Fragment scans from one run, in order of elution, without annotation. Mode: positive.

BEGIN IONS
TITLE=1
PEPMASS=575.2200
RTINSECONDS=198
167.0733 7
181.0504 11
233.0837 8
249.1191 4
261.1120 33
263.0892 5
265.1485 14
316.0538 4
319.1133 6
337.1070 81
338.1125 11
339.1110 4
365.1377 55
366.1407 14
387.1398 8
417.1560 4
572.3281 18
575.2171 100
END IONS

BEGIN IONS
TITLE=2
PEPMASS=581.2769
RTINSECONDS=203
267.1589 100
268.1629 15
337.1080 11
END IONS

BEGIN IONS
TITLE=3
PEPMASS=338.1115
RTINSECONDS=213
89.0605 32
176.1163 24
338.1137 100
END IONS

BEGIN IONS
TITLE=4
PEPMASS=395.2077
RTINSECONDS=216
89.0611 3
151.0432 4
211.0972 5
229.0933 3
245.0704 3
263.0821 5
393.1935 11
393.2411 3
395.2088 100
END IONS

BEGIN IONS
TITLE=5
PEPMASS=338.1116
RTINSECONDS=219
105.0347 22
197.0168 17
221.1735 20
287.0824 17
318.1735 17
318.2105 36
321.2215 45
336.1924 32
338.1114 100
END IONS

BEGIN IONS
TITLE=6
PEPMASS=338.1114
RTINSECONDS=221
105.0350 63
145.0199 10
149.0600 25
160.9930 17
163.0294 24
179.0032 31
181.0402 27
197.0155 58
198.0173 10
207.0568 15
215.0250 100
216.0301 13
217.0279 9
225.0650 15
230.0730 87
231.0739 24
267.0567 49
268.0574 21
285.0663 57
286.0706 24
287.0804 13
318.2138 13
319.1608 9
319.2065 11
320.1978 10
321.2199 12
336.2191 11
338.1100 23
END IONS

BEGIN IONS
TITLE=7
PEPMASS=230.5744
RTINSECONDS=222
77.0410 6
95.0507 9
105.0355 100
106.0388 13
119.0027 3
149.0614 59
150.0650 8
160.9926 14
163.0289 5
179.0033 30
181.0399 4
197.0144 50
215.0248 89
216.0284 7
END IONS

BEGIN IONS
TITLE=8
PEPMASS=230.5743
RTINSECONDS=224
77.0395 7
95.0507 7
105.0358 100
106.0389 14
149.0616 58
150.0657 8
160.9927 11
163.0300 5
179.0035 31
181.0399 3
197.0147 48
198.0179 3
215.0256 80
216.0289 7
END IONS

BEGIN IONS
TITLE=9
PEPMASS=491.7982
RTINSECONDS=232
89.0617 38
133.0878 100
134.0916 12
144.0792 26
166.0937 10
177.1145 41
215.0232 13
221.1391 10
233.0765 31
240.1191 10
267.0617 10
279.1423 20
283.0945 15
283.1538 11
285.0700 19
301.0962 28
303.0379 16
319.1161 24
489.2724 13
END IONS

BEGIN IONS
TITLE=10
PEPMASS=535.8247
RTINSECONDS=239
89.0611 55
102.0700 26
133.0882 100
144.0786 49
177.1146 54
210.1186 17
221.1401 17
277.0908 15
335.1565 15
337.1106 46
338.1085 18
443.2019 16
533.3053 25
END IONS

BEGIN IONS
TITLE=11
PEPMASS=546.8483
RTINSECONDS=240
89.0618 5
133.0871 4
233.0812 11
337.1094 100
338.1140 18
END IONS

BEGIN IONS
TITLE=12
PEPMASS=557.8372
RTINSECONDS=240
89.0613 36
102.0747 19
124.0823 22
133.0873 100
134.0918 17
144.0790 36
146.0966 15
149.0635 67
166.0914 16
177.1149 53
183.0983 17
259.0891 36
261.1019 19
277.0993 41
278.0991 27
337.1129 55
371.0805 23
555.1961 30
556.2045 16
END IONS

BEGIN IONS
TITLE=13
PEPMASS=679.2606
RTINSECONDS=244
337.1083 52
338.1126 9
365.1397 100
365.1970 3
366.1436 21
367.1522 4
633.2339 5
END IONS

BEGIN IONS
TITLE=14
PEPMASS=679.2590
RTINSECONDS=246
337.1071 43
338.1140 13
365.1408 100
366.1442 24
633.2331 4
END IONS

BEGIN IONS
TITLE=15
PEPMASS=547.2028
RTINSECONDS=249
233.0808 15
337.1089 100
338.1139 19
END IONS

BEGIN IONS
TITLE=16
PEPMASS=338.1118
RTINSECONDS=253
98.9787 33
107.0508 70
116.9885 25
158.9991 32
177.0094 32
197.0169 26
215.0229 32
287.1052 18
338.1100 100
END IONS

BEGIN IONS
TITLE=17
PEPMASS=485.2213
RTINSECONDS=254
107.0501 11
133.0923 5
144.0747 8
285.0721 7
483.2733 5
485.2234 100
END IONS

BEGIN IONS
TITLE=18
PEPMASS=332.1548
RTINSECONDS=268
105.0354 20
149.0618 100
150.0647 10
END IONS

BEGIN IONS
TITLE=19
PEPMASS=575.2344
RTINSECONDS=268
261.1135 28
262.1167 6
337.1104 100
338.1134 20
365.1419 15
366.1477 3
END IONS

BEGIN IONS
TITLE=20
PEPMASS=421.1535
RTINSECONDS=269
109.1036 3
149.0635 2
149.0967 2
149.1420 3
159.1178 5
162.9812 2
173.1208 5
180.9931 3
215.0223 3
229.1491 4
247.0854 2
261.1157 3
269.1791 6
419.2124 4
419.2490 5
421.1528 100
END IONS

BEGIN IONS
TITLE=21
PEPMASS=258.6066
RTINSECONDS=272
77.0411 4
95.0514 5
105.0356 100
106.0390 9
160.9948 7
163.0782 46
164.0811 6
179.0048 20
197.0154 36
211.0304 6
215.0263 52
216.0292 4
233.0379 4
END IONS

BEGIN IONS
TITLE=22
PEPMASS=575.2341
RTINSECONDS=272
261.1139 39
262.1180 5
337.1101 100
338.1129 19
339.1161 3
END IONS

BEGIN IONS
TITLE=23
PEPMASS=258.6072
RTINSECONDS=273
95.0514 4
105.0355 100
106.0384 10
160.9933 6
163.0774 40
164.0816 6
179.0034 14
197.0150 30
215.0251 37
229.0440 3
233.0365 4
END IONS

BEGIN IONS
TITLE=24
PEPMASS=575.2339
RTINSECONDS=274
261.1137 40
262.1170 6
337.1099 100
338.1141 20
END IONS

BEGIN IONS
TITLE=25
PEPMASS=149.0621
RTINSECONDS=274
77.0400 9
95.0520 32
96.0528 5
105.0361 100
106.0399 8
149.0630 23
END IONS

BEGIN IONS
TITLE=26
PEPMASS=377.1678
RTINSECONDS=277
105.0356 22
145.0722 8
160.9958 5
166.0581 4
173.0524 5
179.0042 24
191.0629 9
197.0150 33
197.0862 21
198.0195 4
206.0909 14
209.0729 8
215.0268 60
216.0283 6
233.0363 4
255.0611 4
258.1056 100
259.1089 4
277.0790 8
295.0901 45
296.0911 7
313.1007 25
END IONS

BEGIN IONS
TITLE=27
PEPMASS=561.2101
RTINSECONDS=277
179.0042 17
197.0148 23
215.0257 27
237.0469 4
255.0594 6
261.1149 8
277.0785 4
295.0909 40
296.0948 11
313.1005 59
314.1019 8
323.0861 100
324.0911 13
341.0958 84
342.0983 13
515.2023 6
END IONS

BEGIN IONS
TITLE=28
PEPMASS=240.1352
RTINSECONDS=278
77.0410 3
95.0516 6
105.0359 100
106.0394 10
163.0780 22
END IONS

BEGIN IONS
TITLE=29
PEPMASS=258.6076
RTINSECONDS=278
95.0518 5
105.0355 100
106.0376 11
112.9941 4
123.0440 4
131.0032 4
133.0181 3
160.9931 10
163.0783 39
164.0815 9
179.0033 27
180.0067 3
191.0637 7
197.0156 51
198.0199 3
209.0769 3
215.0265 92
216.0288 9
233.0356 4
END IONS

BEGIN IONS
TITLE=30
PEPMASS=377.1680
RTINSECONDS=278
105.0353 25
136.0677 6
145.0726 6
149.0626 10
151.0264 5
160.9932 8
163.0761 6
173.0575 5
179.0038 18
191.0646 8
197.0160 43
197.0865 24
206.0939 8
209.0712 15
215.0254 80
255.0587 5
258.1059 100
259.1018 7
277.0834 9
295.0890 41
296.0926 9
307.1470 4
313.0993 30
314.1047 8
375.1761 5
END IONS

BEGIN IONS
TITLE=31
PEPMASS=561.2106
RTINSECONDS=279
160.9913 3
163.0797 3
179.0060 10
197.0159 16
201.0509 5
215.0246 46
216.0299 4
233.0358 5
238.0425 3
255.0571 6
261.1148 20
262.1178 5
277.0759 7
295.0903 38
296.0959 8
313.1013 57
314.1008 7
321.1678 4
323.0857 100
323.1806 5
324.0900 13
341.0956 82
342.0985 15
343.0964 3
399.1218 4
515.2158 4
543.2270 3
544.3544 3
END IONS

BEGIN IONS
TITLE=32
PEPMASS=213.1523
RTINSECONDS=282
77.0406 6
92.0594 6
93.0718 6
95.0507 9
95.0879 7
105.0353 100
106.0393 7
131.0889 10
149.0621 45
150.0647 7
END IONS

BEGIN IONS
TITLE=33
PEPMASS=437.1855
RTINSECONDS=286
175.1139 7
235.1378 15
317.1444 5
377.1631 12
378.1644 3
435.1690 100
435.2421 9
435.2770 9
437.1821 11
END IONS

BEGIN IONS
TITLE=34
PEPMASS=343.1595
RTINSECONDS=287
105.0355 85
106.0399 8
131.0869 6
133.1000 6
149.0641 6
155.1085 6
163.0783 100
164.0796 8
197.0139 10
215.0255 7
END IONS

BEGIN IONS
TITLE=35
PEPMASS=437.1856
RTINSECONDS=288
125.0971 6
126.1024 5
131.0903 4
175.1154 9
190.1199 4
227.1330 4
228.1332 9
235.1380 24
245.1452 7
246.1475 7
317.1430 6
377.1623 13
378.1674 6
435.1705 100
435.2401 10
435.2794 19
437.1814 17
END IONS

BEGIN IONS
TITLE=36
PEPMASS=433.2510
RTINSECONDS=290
83.0882 6
97.1034 31
105.0372 5
107.0881 12
125.0992 54
135.0829 7
143.1059 10
149.0594 11
153.0927 22
171.1030 38
175.1150 13
189.1155 56
190.1233 5
215.0270 8
227.1314 86
228.1336 16
235.1360 13
236.1377 5
245.1427 100
246.1465 22
377.1660 5
397.2272 8
415.2312 11
416.2415 5
431.1808 5
431.2507 8
431.3106 7
END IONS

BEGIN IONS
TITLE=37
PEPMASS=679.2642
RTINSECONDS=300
247.0899 5
285.1047 6
337.1114 66
338.1137 10
351.2203 12
352.2222 5
353.2353 10
365.1423 100
366.1444 19
367.1486 6
385.1980 3
387.2141 4
END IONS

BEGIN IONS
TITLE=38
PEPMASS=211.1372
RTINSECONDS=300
77.0413 9
93.0722 5
95.0508 17
105.0371 100
106.0397 7
149.0617 41
END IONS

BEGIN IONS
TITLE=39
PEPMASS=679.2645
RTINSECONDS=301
337.1109 46
338.1150 13
351.2131 5
353.2382 6
365.1428 100
366.1461 19
367.1465 4
END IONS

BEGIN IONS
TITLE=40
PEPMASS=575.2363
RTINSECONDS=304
261.1143 54
262.1188 5
337.1103 100
338.1131 18
365.1422 22
366.1487 3
END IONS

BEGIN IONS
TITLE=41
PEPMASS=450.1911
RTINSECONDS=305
121.0992 17
139.0497 32
163.0798 14
197.0181 22
229.0679 17
233.0853 17
241.1492 19
245.1454 38
247.0895 18
259.1582 20
333.1002 54
447.2151 18
450.1886 100
END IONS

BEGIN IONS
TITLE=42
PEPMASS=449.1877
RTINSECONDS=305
105.0339 6
123.0827 5
125.0988 6
139.0551 6
139.1146 5
149.0971 5
197.0110 5
229.0731 7
233.0802 4
241.1469 7
245.1435 4
246.1450 4
247.0906 4
262.1125 4
333.1024 21
447.2492 13
449.1864 100
END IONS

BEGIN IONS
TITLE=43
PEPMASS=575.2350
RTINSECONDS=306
261.1143 46
262.1206 8
337.1114 100
338.1134 19
365.1415 20
366.1454 7
END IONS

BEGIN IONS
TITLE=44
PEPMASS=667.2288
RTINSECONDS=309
337.1103 55
338.1130 12
353.1060 100
353.2386 3
354.1084 21
355.1143 4
END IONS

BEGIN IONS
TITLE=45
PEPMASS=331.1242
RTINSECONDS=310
105.0359 20
106.0406 3
121.0303 19
149.0625 100
150.0663 9
165.0576 20
END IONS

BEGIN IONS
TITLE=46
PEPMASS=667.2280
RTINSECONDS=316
143.0714 3
143.0855 4
227.1452 7
228.1533 3
287.1600 3
335.1969 6
337.1118 100
338.1150 23
339.1237 4
351.1883 5
353.1075 90
353.1998 6
353.2360 6
354.1122 19
355.1169 4
489.2275 5
549.2372 11
609.2665 26
610.2674 4
622.0424 5
665.4410 3
END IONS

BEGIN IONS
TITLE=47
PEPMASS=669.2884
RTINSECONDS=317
169.1061 10
199.1546 4
227.1454 21
287.1688 14
309.1518 9
337.1116 79
338.1144 9
339.1953 4
353.1060 74
353.1904 6
354.1110 11
369.1718 9
371.1948 6
409.1766 12
410.1699 6
429.1964 16
489.2162 19
490.2295 7
549.2458 35
550.2421 9
609.2015 4
609.2646 71
610.2664 22
611.2607 7
622.0401 11
667.3112 5
667.4214 4
669.2852 100
END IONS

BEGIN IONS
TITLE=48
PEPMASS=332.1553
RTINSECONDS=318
105.0363 24
121.0311 5
149.0626 100
150.0640 12
165.0592 6
215.0278 5
END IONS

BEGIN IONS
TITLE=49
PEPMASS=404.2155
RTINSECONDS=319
83.0532 4
93.0729 15
105.0477 9
105.0722 100
106.0773 11
111.0463 17
119.0527 9
121.0678 88
122.0709 14
129.0564 13
147.0680 15
149.0621 7
267.0663 4
285.1051 4
383.1833 6
END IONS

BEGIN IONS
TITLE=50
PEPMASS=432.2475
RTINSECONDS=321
105.0720 18
106.0736 5
107.0884 7
109.1057 4
119.0509 5
121.0426 16
121.0681 15
125.0992 5
127.1123 9
139.0528 100
143.1100 4
149.0620 7
149.1347 4
171.1015 5
189.1184 5
215.0271 6
227.1298 6
417.2846 13
END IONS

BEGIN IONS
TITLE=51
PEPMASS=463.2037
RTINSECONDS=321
149.0716 3
171.1084 3
197.0204 3
215.0257 3
233.0798 5
243.0898 3
347.1166 21
348.1233 4
461.2612 5
461.2927 7
463.2027 100
END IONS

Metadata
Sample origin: Homo sapiens
MS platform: maXis
Preparation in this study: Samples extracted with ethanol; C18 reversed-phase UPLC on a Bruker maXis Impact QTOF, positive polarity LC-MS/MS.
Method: C18 RP-UPLC maXis Impact positive mode
Material: skin swab
Clinical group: healthy late preterm infant
